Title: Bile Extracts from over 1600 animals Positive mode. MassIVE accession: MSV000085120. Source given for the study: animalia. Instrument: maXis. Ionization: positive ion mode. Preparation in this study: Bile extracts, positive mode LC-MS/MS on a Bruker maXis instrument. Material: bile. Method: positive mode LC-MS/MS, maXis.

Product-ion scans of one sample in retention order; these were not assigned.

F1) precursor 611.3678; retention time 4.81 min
mz | I(rel)
114.057 | 6
120.080 | 44
166.087 | 100
167.091 | 10
177.103 | 20
209.132 | 8
223.106 | 40
224.114 | 5
227.143 | 8
253.158 | 10
311.238 | 5
317.226 | 19
335.238 | 63
336.240 | 19
353.246 | 44
354.250 | 13
364.262 | 12
371.257 | 21
382.274 | 33
383.276 | 8
392.258 | 11
400.283 | 38
401.287 | 12
410.266 | 41
411.271 | 11
428.278 | 97
429.284 | 32
446.286 | 5

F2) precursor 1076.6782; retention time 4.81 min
mz | I(rel)
120.080 | 6
166.087 | 34
167.088 | 2
223.108 | 11
335.236 | 3
337.254 | 3
392.256 | 3
400.284 | 6
410.267 | 13
411.269 | 4
412.282 | 22
413.288 | 5
428.278 | 100
429.282 | 32
430.294 | 15
431.294 | 4
446.290 | 29
447.292 | 8
448.301 | 6
466.315 | 4
575.345 | 11
576.351 | 5
593.357 | 64
594.360 | 22
595.363 | 4
611.367 | 70
612.372 | 25
613.380 | 6

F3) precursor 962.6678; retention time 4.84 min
mz | I(rel)
319.241 | 4
337.251 | 23
338.255 | 7
412.282 | 22
413.288 | 6
426.299 | 100
427.303 | 31
428.305 | 6
430.293 | 21
431.299 | 6
444.309 | 57
445.313 | 18
446.317 | 3
448.304 | 12
449.308 | 3
462.319 | 26
463.324 | 8
466.315 | 25
467.319 | 7
480.330 | 63
481.333 | 18
482.337 | 3
488.299 | 5
502.313 | 8

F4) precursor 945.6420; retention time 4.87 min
mz | I(rel)
319.240 | 4
337.252 | 21
338.256 | 4
412.283 | 85
413.287 | 18
426.299 | 36
427.301 | 10
428.286 | 2
430.294 | 83
431.298 | 17
444.311 | 17
445.314 | 5
446.288 | 5
448.305 | 48
449.308 | 10
462.321 | 6
464.299 | 5
466.315 | 100
467.319 | 20
480.330 | 8
481.333 | 3
483.345 | 4
931.630 | 4

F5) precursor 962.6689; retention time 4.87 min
mz | I(rel)
335.255 | 10
337.254 | 29
338.254 | 9
412.282 | 63
413.286 | 19
426.298 | 100
427.306 | 27
428.296 | 5
430.294 | 47
431.296 | 13
444.310 | 69
445.314 | 23
446.295 | 6
448.305 | 24
449.310 | 7
462.321 | 30
463.326 | 11
464.280 | 5
466.317 | 42
467.320 | 14
476.280 | 20
477.273 | 7
480.330 | 89
481.333 | 27
482.329 | 4
486.283 | 4
488.298 | 16
502.316 | 17

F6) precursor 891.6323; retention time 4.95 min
mz | I(rel)
254.248 | 2
335.236 | 2
337.251 | 10
338.255 | 3
355.260 | 2
412.283 | 70
413.291 | 28
414.298 | 5
426.301 | 4
428.278 | 3
430.294 | 71
431.301 | 26
432.307 | 5
446.290 | 10
447.295 | 3
448.305 | 42
449.309 | 13
450.313 | 2
464.297 | 10
465.303 | 3
466.315 | 100
467.319 | 27
468.322 | 5
483.341 | 5
484.355 | 4
486.284 | 6
488.299 | 8

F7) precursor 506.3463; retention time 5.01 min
mz | I(rel)
145.103 | 15
157.097 | 17
158.082 | 18
171.121 | 16
185.132 | 17
197.131 | 14
199.144 | 29
201.106 | 16
209.135 | 65
211.147 | 17
213.166 | 21
227.144 | 71
227.180 | 22
228.147 | 14
235.151 | 21
241.161 | 17
243.173 | 15
253.153 | 25
275.180 | 17
317.225 | 39
319.242 | 42
335.236 | 100
336.240 | 26
337.248 | 63
353.250 | 25
410.270 | 18
412.283 | 55
504.263 | 26

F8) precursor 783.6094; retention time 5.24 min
mz | I(rel)
282.278 | 6
300.289 | 12
301.293 | 2
318.298 | 100
319.301 | 20
320.304 | 2

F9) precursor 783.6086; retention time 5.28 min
mz | I(rel)
184.074 | 3
282.278 | 6
300.287 | 12
301.291 | 3
318.298 | 100
319.302 | 19

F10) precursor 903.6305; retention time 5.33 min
mz | I(rel)
184.075 | 3
319.242 | 4
337.250 | 16
338.256 | 6
412.283 | 100
413.288 | 28
414.294 | 4
427.283 | 23
428.283 | 12
429.283 | 4
430.294 | 86
431.297 | 25
432.298 | 4
445.290 | 14
446.292 | 13
447.296 | 5
448.304 | 51
449.305 | 11
464.295 | 10
466.315 | 94
467.318 | 26
468.321 | 6
480.307 | 4
481.311 | 4
483.336 | 5
485.255 | 4
486.280 | 7
488.294 | 8

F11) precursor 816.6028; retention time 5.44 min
mz | I(rel)
184.074 | 5
211.206 | 2
252.263 | 3
282.278 | 100
283.282 | 21
300.288 | 21
301.292 | 4
463.286 | 2
481.300 | 3

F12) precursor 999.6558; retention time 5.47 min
mz | I(rel)
184.073 | 37
337.251 | 12
401.340 | 10
412.282 | 77
413.289 | 20
428.276 | 7
430.295 | 80
431.298 | 26
446.286 | 17
447.289 | 4
448.233 | 4
448.304 | 46
449.308 | 14
454.392 | 8
459.342 | 4
463.290 | 19
464.293 | 27
465.298 | 6
466.314 | 100
467.316 | 25
468.318 | 5
480.306 | 17
481.299 | 32
482.313 | 23
483.329 | 12
486.284 | 7
488.301 | 11
534.348 | 5

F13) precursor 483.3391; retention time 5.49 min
mz | I(rel)
125.000 | 5
133.100 | 3
157.101 | 3
158.081 | 7
159.116 | 4
184.073 | 100
185.076 | 8
199.148 | 9
209.132 | 12
211.148 | 3
213.164 | 10
227.142 | 12
227.179 | 5
229.155 | 3
241.194 | 5
319.241 | 13
320.243 | 4
335.237 | 8
337.251 | 33
338.255 | 10
353.246 | 4
365.323 | 3
410.270 | 4
412.285 | 54
413.289 | 18
428.276 | 3
430.292 | 10
463.282 | 3

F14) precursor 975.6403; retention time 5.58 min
mz | I(rel)
104.107 | 26
184.073 | 86
185.078 | 4
258.109 | 3
412.285 | 2
457.230 | 5
464.319 | 4
476.303 | 5
477.319 | 2
481.237 | 3
482.321 | 81
483.325 | 18
484.325 | 4
494.320 | 100
495.232 | 3
495.327 | 26
496.329 | 6
504.304 | 3
505.310 | 3
506.316 | 5
507.319 | 2
510.279 | 2
516.307 | 20
517.294 | 3
540.306 | 8
542.323 | 8
543.330 | 2
975.638 | 8

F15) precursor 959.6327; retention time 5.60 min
mz | I(rel)
104.108 | 13
184.073 | 32
185.079 | 2
476.311 | 4
494.323 | 100
495.327 | 29
496.327 | 5
516.309 | 4

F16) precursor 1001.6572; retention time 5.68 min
mz | I(rel)
104.106 | 4
184.074 | 100
185.077 | 8
361.272 | 18
362.272 | 4
480.346 | 4
482.250 | 3
482.322 | 20
483.247 | 4
483.327 | 5
484.333 | 2
502.303 | 4
516.302 | 2
520.266 | 3
520.338 | 32
521.341 | 9
522.342 | 3
542.320 | 7
1001.651 | 2

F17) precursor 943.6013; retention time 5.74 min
mz | I(rel)
104.107 | 20
184.074 | 48
185.075 | 3
216.063 | 2
258.100 | 2
263.236 | 2
337.273 | 28
338.275 | 8
460.255 | 4
460.280 | 4
478.289 | 22
479.296 | 7
480.339 | 3
502.326 | 6
503.330 | 2
520.338 | 100
521.341 | 26
522.341 | 7
542.309 | 5

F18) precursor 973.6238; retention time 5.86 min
mz | I(rel)
104.107 | 15
184.073 | 44
185.076 | 3
313.271 | 2
454.288 | 2
459.244 | 4
483.247 | 3
496.339 | 9
497.341 | 3
502.331 | 5
508.340 | 5
518.319 | 13
519.315 | 3
520.337 | 100
521.341 | 33
522.342 | 6
542.317 | 7

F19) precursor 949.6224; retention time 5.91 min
mz | I(rel)
104.107 | 15
184.073 | 37
185.076 | 2
459.249 | 2
478.328 | 6
496.336 | 100
497.339 | 29
498.342 | 5
518.316 | 5

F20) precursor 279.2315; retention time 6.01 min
mz | I(rel)
95.085 | 100
96.091 | 11
97.066 | 9
104.109 | 9
105.063 | 13
107.087 | 31
109.100 | 44
117.066 | 9
121.100 | 31
123.116 | 14
125.004 | 16
131.085 | 23
133.102 | 22
135.115 | 25
136.932 | 21
145.103 | 11
149.138 | 10
154.937 | 14
159.115 | 10
172.956 | 30
177.123 | 10
184.074 | 47
187.150 | 13
190.963 | 54
192.957 | 11
216.977 | 18
228.980 | 27
279.233 | 15

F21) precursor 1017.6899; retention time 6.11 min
mz | I(rel)
104.107 | 24
105.112 | 2
184.074 | 65
185.077 | 4
478.324 | 4
485.264 | 3
496.338 | 87
497.339 | 23
498.344 | 4
504.346 | 5
510.355 | 36
511.359 | 9
522.354 | 100
523.357 | 28
524.357 | 5
544.338 | 8
545.333 | 3
546.344 | 3
548.374 | 4
1017.686 | 13

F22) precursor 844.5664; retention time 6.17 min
mz | I(rel)
104.107 | 30
146.983 | 4
184.075 | 8
327.291 | 3
339.289 | 6
471.283 | 12
472.287 | 4
473.153 | 3
473.263 | 78
474.266 | 20
475.270 | 2
530.357 | 11
531.363 | 4
532.335 | 100
533.342 | 28
534.341 | 4
544.339 | 2

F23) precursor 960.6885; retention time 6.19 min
mz | I(rel)
104.108 | 32
155.012 | 3
184.072 | 54
185.078 | 4
247.060 | 2
280.290 | 3
337.216 | 3
337.270 | 26
338.278 | 5
339.285 | 5
452.316 | 8
454.321 | 4
473.269 | 4
478.332 | 3
492.345 | 7
493.349 | 2
496.339 | 36
497.346 | 11
506.337 | 3
508.375 | 22
509.382 | 4
510.242 | 6
510.353 | 100
511.284 | 6
511.357 | 28
512.359 | 6
544.323 | 3
570.355 | 5

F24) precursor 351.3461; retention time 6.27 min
mz | I(rel)
95.085 | 5
107.087 | 8
110.107 | 5
111.037 | 4
112.087 | 74
119.044 | 4
119.087 | 7
121.111 | 5
123.085 | 4
131.077 | 5
134.099 | 5
140.088 | 5
149.100 | 4
158.063 | 4
173.121 | 5
173.142 | 5
184.072 | 8
199.027 | 4
240.275 | 6
264.278 | 6
292.299 | 100
293.300 | 29
297.293 | 4
320.310 | 9
321.305 | 4
334.288 | 4
349.294 | 6
351.348 | 16

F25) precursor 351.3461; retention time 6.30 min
mz | I(rel)
112.089 | 44
113.091 | 7
135.062 | 8
135.079 | 6
149.134 | 7
165.093 | 6
166.047 | 5
171.122 | 10
175.144 | 6
184.037 | 5
184.075 | 13
185.091 | 10
186.127 | 6
189.062 | 6
239.186 | 6
240.274 | 15
248.146 | 7
259.774 | 6
264.260 | 9
279.985 | 7
292.224 | 7
292.253 | 6
292.299 | 100
293.296 | 20
320.311 | 15
336.267 | 5

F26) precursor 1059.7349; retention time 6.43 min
mz | I(rel)
104.107 | 22
184.074 | 30
487.280 | 7
506.358 | 5
518.359 | 3
524.369 | 100
525.370 | 30
526.374 | 5
536.369 | 67
537.375 | 16
538.379 | 5
546.351 | 27
547.357 | 7
1047.744 | 4
1059.737 | 14

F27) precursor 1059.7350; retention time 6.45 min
mz | I(rel)
104.107 | 31
184.074 | 45
258.106 | 2
341.304 | 4
487.280 | 10
488.284 | 5
506.357 | 5
518.319 | 3
518.359 | 3
524.370 | 100
525.375 | 30
526.370 | 6
536.240 | 2
536.368 | 62
537.291 | 2
537.372 | 15
538.370 | 5
546.241 | 3
546.351 | 39
547.356 | 12
548.364 | 2
574.388 | 3
1059.738 | 8

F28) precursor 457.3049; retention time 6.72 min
mz | I(rel)
130.056 | 5
130.070 | 5
146.059 | 11
157.075 | 8
158.058 | 11
159.085 | 7
172.073 | 10
175.084 | 23
176.087 | 5
184.072 | 36
185.074 | 6
203.081 | 18
221.076 | 8
259.104 | 11
324.277 | 6
326.246 | 73
327.250 | 22
345.322 | 18
353.259 | 7
369.213 | 7
369.288 | 100
370.285 | 31
371.302 | 9
397.284 | 8
415.293 | 13
416.293 | 6
455.295 | 5
455.356 | 6

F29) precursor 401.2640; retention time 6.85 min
mz | I(rel)
96.088 | 4
100.076 | 4
119.084 | 7
121.099 | 7
129.018 | 11
131.087 | 8
133.094 | 4
138.999 | 5
145.101 | 10
147.116 | 4
157.014 | 6
159.116 | 4
161.128 | 4
171.118 | 5
184.072 | 12
185.081 | 7
185.131 | 5
187.148 | 5
195.119 | 3
199.075 | 6
199.146 | 5
201.165 | 6
213.165 | 4
311.237 | 5
356.334 | 4
399.305 | 7
399.369 | 4
401.262 | 100

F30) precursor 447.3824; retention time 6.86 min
mz | I(rel)
137.096 | 6
165.091 | 100
166.095 | 8
184.073 | 6
445.378 | 3

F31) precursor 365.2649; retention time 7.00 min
mz | I(rel)
95.051 | 5
95.088 | 8
98.990 | 5
109.104 | 7
122.094 | 9
145.092 | 8
148.049 | 6
153.072 | 13
154.075 | 6
159.116 | 10
175.013 | 6
189.157 | 9
233.044 | 14
241.196 | 5
250.959 | 7
251.046 | 100
252.045 | 19
255.216 | 7
264.259 | 6
317.265 | 6
318.261 | 6
365.261 | 12

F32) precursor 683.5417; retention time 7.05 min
mz | I(rel)
133.105 | 3
146.978 | 4
175.153 | 2
184.072 | 91
185.076 | 8
192.114 | 2
329.205 | 2
331.227 | 9
350.265 | 2
351.220 | 2
351.259 | 4
353.153 | 3
353.261 | 100
354.221 | 5
354.262 | 15
355.266 | 3
356.108 | 2
379.278 | 2
503.366 | 3
680.448 | 3
680.516 | 2

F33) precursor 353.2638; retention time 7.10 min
mz | I(rel)
95.084 | 11
97.061 | 5
105.066 | 5
109.106 | 10
123.115 | 5
137.069 | 6
142.090 | 5
163.155 | 5
184.042 | 8
184.073 | 12
200.138 | 5
243.210 | 5
245.231 | 5
247.236 | 8
263.220 | 8
264.268 | 5
269.120 | 5
285.019 | 6
290.280 | 5
292.300 | 5
303.024 | 6
314.190 | 5
320.287 | 6
331.185 | 9
331.219 | 9
334.165 | 5
351.303 | 7
353.267 | 100

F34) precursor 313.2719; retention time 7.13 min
mz | I(rel)
95.074 | 6
95.088 | 21
96.089 | 16
103.075 | 5
105.030 | 6
107.083 | 8
109.099 | 6
111.113 | 7
123.116 | 17
135.116 | 6
137.134 | 8
139.113 | 6
149.131 | 6
155.088 | 7
163.151 | 5
179.186 | 5
187.169 | 6
194.117 | 5
215.192 | 5
218.183 | 5
257.248 | 12
258.252 | 9
279.071 | 9
280.067 | 7
313.268 | 100

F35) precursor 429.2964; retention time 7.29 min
mz | I(rel)
97.093 | 3
101.090 | 3
103.051 | 6
107.086 | 3
109.101 | 4
119.089 | 3
120.041 | 3
120.080 | 100
121.084 | 12
122.102 | 2
124.076 | 2
124.999 | 5
131.046 | 4
144.105 | 3
151.020 | 3
166.087 | 24
167.091 | 4
184.066 | 9
213.161 | 4
227.143 | 3
227.172 | 4
237.151 | 3
389.213 | 3
410.307 | 3
412.262 | 3
427.257 | 4
427.342 | 3
429.297 | 90

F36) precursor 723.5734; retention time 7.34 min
mz | I(rel)
184.073 | 36
367.280 | 39
368.281 | 9
369.289 | 3
379.280 | 100
380.284 | 21
381.287 | 3
543.399 | 3

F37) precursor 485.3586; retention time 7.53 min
mz | I(rel)
105.074 | 2
130.067 | 4
132.040 | 5
140.071 | 2
157.073 | 5
158.057 | 8
158.094 | 2
165.062 | 4
175.089 | 6
184.075 | 17
192.053 | 4
197.102 | 3
202.036 | 2
204.086 | 3
207.097 | 2
227.143 | 2
319.238 | 3
337.251 | 5
338.259 | 5
341.308 | 5
412.286 | 10
413.270 | 6
470.287 | 3
482.269 | 3
482.308 | 3
483.265 | 2
483.386 | 4
485.360 | 100

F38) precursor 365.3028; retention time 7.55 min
mz | I(rel)
97.104 | 6
100.075 | 31
101.073 | 7
107.088 | 8
109.104 | 6
110.099 | 8
112.074 | 20
135.114 | 12
140.067 | 6
150.096 | 8
168.082 | 7
168.101 | 17
169.087 | 26
182.101 | 8
183.095 | 9
184.074 | 7
194.158 | 8
196.112 | 7
210.121 | 6
254.277 | 7
266.209 | 6
304.289 | 6
306.281 | 6
346.311 | 20
347.311 | 14
348.310 | 11
363.293 | 21
365.305 | 100

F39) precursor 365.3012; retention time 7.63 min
mz | I(rel)
95.090 | 6
96.082 | 5
100.066 | 8
110.088 | 4
112.069 | 8
121.104 | 5
126.098 | 8
138.090 | 8
152.108 | 9
156.098 | 10
169.089 | 15
180.134 | 8
182.095 | 42
183.069 | 5
194.101 | 4
196.085 | 5
196.110 | 4
270.191 | 4
280.230 | 5
281.219 | 5
322.256 | 5
339.223 | 5
340.222 | 4
346.251 | 7
346.307 | 38
347.307 | 6
363.295 | 17
365.302 | 100

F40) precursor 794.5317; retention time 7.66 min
mz | I(rel)
146.982 | 9
184.073 | 100
185.076 | 14
186.078 | 6
609.451 | 4
611.463 | 21
612.464 | 9
613.468 | 3
735.458 | 12
736.461 | 5
737.476 | 2
794.524 | 6

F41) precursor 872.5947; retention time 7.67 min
mz | I(rel)
146.981 | 4
184.074 | 90
185.075 | 4
381.291 | 5
459.254 | 3
510.285 | 3
517.338 | 3
518.321 | 4
685.493 | 5
686.503 | 4
687.515 | 8
688.518 | 5
689.339 | 3
689.377 | 4
689.532 | 100
690.424 | 3
690.536 | 43
691.485 | 7
691.532 | 10
692.508 | 3
810.492 | 3
811.495 | 4
813.527 | 66
814.525 | 25
815.525 | 8
816.545 | 3
870.608 | 5
872.596 | 39

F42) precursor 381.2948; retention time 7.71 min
mz | I(rel)
95.078 | 8
105.063 | 7
119.087 | 10
123.121 | 5
128.117 | 6
132.055 | 5
143.084 | 10
184.075 | 5
211.143 | 9
212.064 | 5
251.168 | 5
305.171 | 5
305.296 | 10
364.305 | 7
381.293 | 100

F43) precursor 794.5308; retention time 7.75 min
mz | I(rel)
146.982 | 11
184.073 | 100
185.076 | 11
186.079 | 4
611.463 | 46
612.467 | 18
613.469 | 4
735.458 | 23
736.462 | 9
737.465 | 3
794.529 | 15

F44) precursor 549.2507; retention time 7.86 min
mz | I(rel)
146.985 | 3
159.119 | 2
184.073 | 13
341.299 | 5
446.212 | 2
460.243 | 3
461.264 | 7
462.238 | 5
476.215 | 3
477.199 | 3
477.259 | 4
478.234 | 2
487.263 | 4
489.224 | 15
490.230 | 5
493.256 | 4
494.220 | 4
503.156 | 3
503.195 | 4
503.240 | 11
504.245 | 6
505.258 | 4
506.260 | 5
521.258 | 11
522.246 | 3
534.231 | 3
547.391 | 3
549.246 | 100

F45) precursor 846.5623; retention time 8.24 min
mz | I(rel)
146.981 | 24
184.073 | 100
185.078 | 11
359.252 | 3
528.463 | 3
599.473 | 3
652.473 | 4
653.482 | 3
661.479 | 10
662.437 | 3
663.494 | 46
664.498 | 30
665.434 | 3
665.500 | 13
666.521 | 3
780.545 | 3
785.441 | 3
785.481 | 3
786.476 | 3
787.345 | 3
787.490 | 31
788.397 | 3
788.502 | 16
789.500 | 8
790.480 | 3
790.514 | 3
844.532 | 4
846.559 | 20

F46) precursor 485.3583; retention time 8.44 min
mz | I(rel)
114.055 | 8
147.123 | 7
184.072 | 18
197.116 | 7
224.137 | 8
309.066 | 8
319.237 | 11
337.228 | 10
341.311 | 7
411.222 | 12
412.280 | 15
413.191 | 7
413.252 | 16
427.315 | 15
442.333 | 8
468.232 | 8
470.288 | 25
470.360 | 10
482.258 | 20
483.230 | 8
483.381 | 10
485.360 | 100

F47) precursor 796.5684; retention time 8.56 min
mz | I(rel)
125.002 | 2
146.982 | 26
164.994 | 2
184.073 | 100
185.077 | 6
591.535 | 3
613.483 | 15
614.485 | 6
615.493 | 6
617.462 | 4
737.486 | 8
738.486 | 4
739.491 | 3
796.560 | 8

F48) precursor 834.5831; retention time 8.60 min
mz | I(rel)
146.935 | 2
146.982 | 49
164.997 | 4
184.073 | 100
185.078 | 5
206.058 | 2
629.549 | 9
630.545 | 5
649.396 | 2
649.511 | 13
650.510 | 8
651.528 | 28
652.439 | 2
652.509 | 10
652.546 | 10
653.540 | 11
654.534 | 3
655.510 | 4
773.512 | 8
774.501 | 8
775.494 | 21
775.527 | 22
776.522 | 11
777.514 | 10
778.499 | 3
832.482 | 3
832.590 | 9
834.595 | 16

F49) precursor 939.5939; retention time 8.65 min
mz | I(rel)
146.985 | 8
184.076 | 12
208.985 | 2
317.172 | 2
365.199 | 3
415.304 | 4
527.298 | 3
528.320 | 3
564.300 | 2
617.400 | 2
620.450 | 2
625.550 | 2
738.548 | 2
743.460 | 2
745.465 | 3
749.516 | 4
751.534 | 3
752.538 | 2
802.536 | 3
808.596 | 3
810.594 | 4
811.603 | 2
812.606 | 4
936.706 | 3
937.487 | 3
937.586 | 4
937.740 | 3
939.597 | 100

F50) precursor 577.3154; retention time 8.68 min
mz | I(rel)
463.280 | 2
476.259 | 2
507.274 | 3
535.267 | 100
536.272 | 37
537.275 | 7
577.316 | 90

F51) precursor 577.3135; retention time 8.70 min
mz | I(rel)
463.282 | 3
476.253 | 3
507.276 | 2
535.268 | 100
536.167 | 2
536.272 | 39
537.276 | 7
577.314 | 92
